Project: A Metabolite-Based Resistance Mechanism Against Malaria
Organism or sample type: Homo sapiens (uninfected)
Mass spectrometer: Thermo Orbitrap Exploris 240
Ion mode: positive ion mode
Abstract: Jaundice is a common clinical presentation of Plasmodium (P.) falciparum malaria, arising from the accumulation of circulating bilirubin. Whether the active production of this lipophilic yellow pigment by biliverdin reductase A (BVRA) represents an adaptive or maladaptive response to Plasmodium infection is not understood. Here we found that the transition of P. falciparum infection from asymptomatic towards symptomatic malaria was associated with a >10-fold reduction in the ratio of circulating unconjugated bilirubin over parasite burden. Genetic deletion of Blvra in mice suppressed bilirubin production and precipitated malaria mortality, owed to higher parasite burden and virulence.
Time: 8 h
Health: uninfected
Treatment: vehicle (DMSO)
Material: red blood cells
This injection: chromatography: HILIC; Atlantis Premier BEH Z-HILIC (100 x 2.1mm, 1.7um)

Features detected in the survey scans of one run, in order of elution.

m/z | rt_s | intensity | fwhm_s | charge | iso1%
757.0018 | 1041 | 9.2e4 | 9 | - | -
800.8413 | 1041 | 7.9e4 | 7 | - | -
857.1681 | 1042 | 3.0e5 | 10 | - | -
721.0963 | 1042 | 1.5e5 | 11 | - | -
887.4676 | 1042 | 1.3e5 | 9 | - | -
896.4070 | 1042 | 1.2e5 | 7 | - | -
755.0510 | 1042 | 8.6e4 | 8 | - | -
840.3877 | 1043 | 4.3e5 | 64 | - | -
840.1664 | 1043 | 1.9e5 | 11 | - | -
896.7604 | 1043 | 1.2e5 | 11 | - | -
846.5514 | 1043 | 1.2e5 | 6 | - | -
896.6424 | 1043 | 1.1e5 | 7 | - | -
846.9967 | 1043 | 1.1e5 | 6 | - | -
895.5253 | 1043 | 1.1e5 | 5 | - | -
888.2926 | 1043 | 9.9e4 | 7 | - | -
802.4157 | 1043 | 8.5e4 | 7 | - | -
896.0571 | 1043 | 7.4e4 | 11 | - | -
801.6303 | 1043 | 6.9e4 | 9 | - | -
892.8215 | 1044 | 1.8e5 | 18 | - | -
885.5203 | 1044 | 1.2e5 | 6 | - | -
895.4663 | 1044 | 7.3e4 | 6 | - | -
793.9437 | 1045 | 2.0e5 | 15 | - | -
839.7219 | 1045 | 6.3e4 | 5 | - | -
799.0533 | 1046 | 9.4e4 | 6 | - | -
374.3011 | 1046 | 6.9e4 | 53 | - | -
194.1172 | 1047 | 3.0e5 | 138 | - | -
157.1334 | 1048 | 1.3e5 | 89 | - | -
210.1964 | 1048 | 6.7e4 | 26 | - | -
898.7010 | 1048 | 5.3e4 | 7 | - | -
102.1276 | 1048 | 3.0e5 | 19 | - | -
184.1807 | 1048 | 2.3e5 | 23 | - | -
116.1069 | 1048 | 1.2e5 | 24 | - | -
88.0755 | 1049 | 3.4e5 | 356 | - | -
139.1229 | 1049 | 2.3e5 | 26 | - | -
114.0912 | 1049 | 1.4e5 | 103 | - | -
761.3996 | 1049 | 6.6e4 | 8 | - | -
144.1382 | 1049 | 6.0e4 | 18 | - | -
115.1229 | 1050 | 5.5e5 | 19 | 1 | 7
117.1385 | 1050 | 6.1e4 | 19 | - | -
113.1072 | 1051 | 5.0e5 | 23 | - | -
159.1491 | 1051 | 6.9e4 | 24 | - | -
69.0447 | 1051 | 6.8e4 | 57 | - | -
75.0934 | 1054 | 5.8e4 | 17 | - | -
167.1541 | 1055 | 1.4e5 | 31 | - | -
182.1650 | 1056 | 1.2e5 | 79 | - | -
143.1542 | 1056 | 1.1e5 | 17 | - | -
156.1494 | 1056 | 8.4e4 | 17 | - | -
112.0949 | 1056 | 6.3e4 | 21 | - | -
194.1175 | 1059 | 2.9e5 | 5 | - | -
88.0756 | 1063 | 2.3e5 | 5 | - | -
194.1173 | 1077 | 2.3e5 | 12 | - | -
171.1490 | 1082 | 2.4e5 | 12 | - | -
113.1072 | 1085 | 3.7e5 | 12 | - | -
194.1174 | 1089 | 1.9e5 | 7 | - | -
113.1072 | 1090 | 3.6e5 | 13 | - | -
194.1173 | 1099 | 1.6e5 | 10 | - | -
111.0915 | 1102 | 5.7e5 | 6 | - | -
102.1276 | 1104 | 2.8e5 | 19 | - | -
194.1173 | 1107 | 1.4e5 | 9 | - | -
74.0970 | 1113 | 3.4e5 | 6 | - | -
194.1173 | 1124 | 1.4e5 | 10 | - | -
194.1173 | 1128 | 1.4e5 | 5 | - | -
60.0443 | 1131 | 2.9e5 | 26 | - | -
194.1173 | 1141 | 1.4e5 | 13 | - | -
60.0443 | 1148 | 3.8e5 | 18 | - | -
194.1173 | 1160 | 1.5e5 | 20 | - | -
194.1173 | 1167 | 1.5e5 | 10 | - | -
194.1173 | 1181 | 1.7e5 | 10 | - | -
60.0443 | 1193 | 5.1e5 | 43 | - | -
